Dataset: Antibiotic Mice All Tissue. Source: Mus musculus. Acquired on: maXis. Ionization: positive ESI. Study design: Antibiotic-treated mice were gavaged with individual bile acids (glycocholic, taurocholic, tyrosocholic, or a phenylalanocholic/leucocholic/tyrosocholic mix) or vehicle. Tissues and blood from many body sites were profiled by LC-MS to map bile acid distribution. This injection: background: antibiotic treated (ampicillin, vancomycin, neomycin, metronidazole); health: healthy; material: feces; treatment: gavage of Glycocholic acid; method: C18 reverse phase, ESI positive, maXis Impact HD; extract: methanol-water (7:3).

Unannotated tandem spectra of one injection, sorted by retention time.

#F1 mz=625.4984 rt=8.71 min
109.099   13; 279.228   19
349.124   9; 393.964   7
415.964   7; 455.998   8
477.985   13; 540.010   27
622.026   100; 623.026   50

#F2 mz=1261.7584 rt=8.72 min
138.058   2; 168.066   3
186.075   5; 204.088   16
366.141   100; 367.087   2
367.146   14; 368.139   5
528.187   1; 572.513   2

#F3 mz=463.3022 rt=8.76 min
117.032   5; 119.079   6
123.082   7; 145.028   56
146.035   10; 149.128   8
171.118   5; 177.054   100
178.060   18; 179.068   6

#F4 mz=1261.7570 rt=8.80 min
144.064   1; 186.076   4
204.086   21; 366.139   100
367.140   12; 368.138   2
572.513   3

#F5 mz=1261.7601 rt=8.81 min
144.070   1; 186.076   7
187.081   2; 204.085   20
205.088   2; 366.139   100
367.143   16; 368.149   3
528.183   1; 572.532   3

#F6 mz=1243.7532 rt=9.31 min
168.064   4; 186.072   5
204.085   27; 366.088   7
366.138   100; 367.144   20
368.133   4; 528.195   3
536.503   4; 657.439   3

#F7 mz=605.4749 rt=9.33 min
82.073   6; 95.083   8
307.224   36; 308.231   19
309.098   6; 309.120   9
321.245   35; 348.256   7
586.452   7; 605.480   100

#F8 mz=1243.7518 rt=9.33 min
144.065   3; 186.079   4
204.087   15; 205.086   3
366.139   100; 366.217   2
367.141   17; 452.222   2
528.195   2; 536.501   3

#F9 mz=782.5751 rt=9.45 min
117.082   16; 133.087   13
145.029   16; 147.100   9
175.136   19; 177.054   95
184.073   100; 191.127   10
209.187   9; 425.304   10

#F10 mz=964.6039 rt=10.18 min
125.098   12; 175.137   22
261.221   19; 315.200   12
337.280   15; 338.279   21
339.273   13; 340.277   13
363.310   13; 964.605   100

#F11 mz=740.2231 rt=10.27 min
115.077   24; 117.091   87
157.125   22; 175.134   100
233.175   68; 291.220   33
447.289   38; 505.331   22
679.457   19; 738.548   41

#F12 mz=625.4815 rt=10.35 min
119.085   11; 332.230   12
353.952   7; 477.985   8
478.991   8; 540.014   19
558.013   12; 622.032   100
623.039   50; 625.479   7

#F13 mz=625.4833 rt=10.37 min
165.085   6; 335.186   6
411.973   5; 455.990   6
477.987   11; 540.012   13
557.999   6; 621.976   12
622.028   100; 623.038   23

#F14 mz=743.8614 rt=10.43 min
115.074   59; 117.092   89
157.120   41; 175.134   100
186.121   34; 233.176   70
291.213   32; 389.253   32
447.294   54; 563.371   26

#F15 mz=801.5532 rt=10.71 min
117.093   13; 175.120   6
447.304   8; 493.294   7
521.315   21; 522.347   8
623.496   8; 633.461   6
740.567   10; 801.547   100

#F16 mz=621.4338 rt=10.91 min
157.117   56; 175.134   100
233.176   84; 255.165   59
295.187   56; 383.321   55
446.295   58; 447.279   86
505.338   98; 563.362   63

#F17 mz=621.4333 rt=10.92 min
115.077   63; 117.088   89
137.130   75; 175.131   73
233.140   72; 289.212   67
340.251   68; 388.238   62
390.254   100; 559.516   65

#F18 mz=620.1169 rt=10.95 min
175.125   51; 177.116   40
330.337   39; 389.248   100
447.296   67; 448.299   65
505.340   57; 563.390   40
617.452   99; 618.446   39

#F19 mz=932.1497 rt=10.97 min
117.092   49; 157.123   49
175.132   60; 186.124   83
215.146   50; 233.176   38
244.166   51; 505.332   42
563.371   47; 932.151   100

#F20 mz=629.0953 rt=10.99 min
115.076   37; 117.092   48
175.135   41; 389.248   100
409.267   38; 447.290   53
505.337   40; 563.380   34
627.496   65; 629.098   81

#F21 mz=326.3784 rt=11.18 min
80.949   4; 184.204   5
186.223   100; 187.213   5
326.380   83

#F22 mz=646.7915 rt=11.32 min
117.094   60; 157.104   72
175.133   96; 186.125   58
215.144   86; 233.175   100
244.165   60; 389.254   99
447.289   86; 505.339   62

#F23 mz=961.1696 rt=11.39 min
117.092   28; 157.122   21
175.134   27; 206.142   23
215.148   34; 244.168   22
273.187   37; 302.207   25
958.703   19; 961.169   100

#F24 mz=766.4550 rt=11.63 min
101.067   18; 215.152   12
447.290   13; 505.341   11
563.371   16; 639.495   100
640.417   12; 640.500   48
641.494   12; 764.864   15

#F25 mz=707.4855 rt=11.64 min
337.271   11; 359.250   6
444.187   5; 467.294   6
608.384   8; 639.492   100
640.506   43; 641.498   8
663.475   6; 664.473   8

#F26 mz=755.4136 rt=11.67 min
115.068   6; 233.173   9
337.283   6; 360.261   5
389.257   11; 428.277   6
563.353   5; 639.495   100
640.500   47; 641.838   5

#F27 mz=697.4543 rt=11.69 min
80.947   16; 82.946   8
117.098   4; 337.271   4
399.280   4; 639.499   100
640.431   6; 640.493   30
641.507   10

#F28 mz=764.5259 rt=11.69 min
101.070   38; 157.120   7
175.130   8; 186.125   8
273.183   7; 438.287   8
467.301   7; 639.495   100
640.502   42; 679.464   8

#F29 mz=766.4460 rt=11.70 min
101.072   31; 148.982   5
359.257   5; 389.257   6
438.299   5; 438.790   5
639.494   100; 640.500   31
641.505   12; 679.457   7

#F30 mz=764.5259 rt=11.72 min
99.082   7; 101.072   90
175.137   8; 186.126   14
233.176   12; 235.160   7
447.292   7; 639.494   100
640.501   32; 641.506   8

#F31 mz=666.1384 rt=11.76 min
117.092   66; 186.124   93
215.144   58; 273.187   67
389.252   83; 409.267   58
447.291   100; 505.335   68
607.391   63; 621.423   66

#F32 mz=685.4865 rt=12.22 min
157.123   66; 175.133   87
186.125   100; 215.149   66
273.182   69; 389.253   92
438.282   66; 447.293   87
505.334   92; 679.456   74

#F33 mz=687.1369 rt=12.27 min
186.122   29; 215.144   40
273.185   27; 380.247   30
389.249   33; 409.265   26
447.290   26; 467.309   29
621.417   26; 687.138   100

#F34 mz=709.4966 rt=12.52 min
118.083   4; 132.101   4
339.284   4; 359.256   4
448.114   4; 641.513   100
642.516   40; 643.524   10

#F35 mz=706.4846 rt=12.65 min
157.124   13; 233.172   17
244.163   22; 273.191   10
389.244   16; 447.291   13
563.380   22; 641.510   100
642.512   35; 679.458   12

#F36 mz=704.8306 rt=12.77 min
175.133   51; 186.124   100
215.147   64; 233.173   48
273.184   54; 389.250   52
409.267   51; 438.288   51
505.335   48; 679.461   51

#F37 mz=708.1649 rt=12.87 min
186.124   16; 244.167   9
247.831   9; 380.250   10
389.250   10; 409.268   10
438.294   10; 467.309   10
706.151   100; 706.491   100

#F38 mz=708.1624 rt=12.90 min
186.123   7; 247.831   6
409.270   6; 409.771   6
438.281   6; 438.793   6
467.311   6; 496.338   5
706.152   90; 706.485   100

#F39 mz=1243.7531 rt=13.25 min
186.085   5; 204.090   17
244.079   6; 366.142   100
367.146   11; 536.510   5
1129.703   6

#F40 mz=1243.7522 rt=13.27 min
144.066   6; 147.101   5
204.083   28; 222.898   8
366.138   100; 367.144   18
384.736   6; 424.729   5
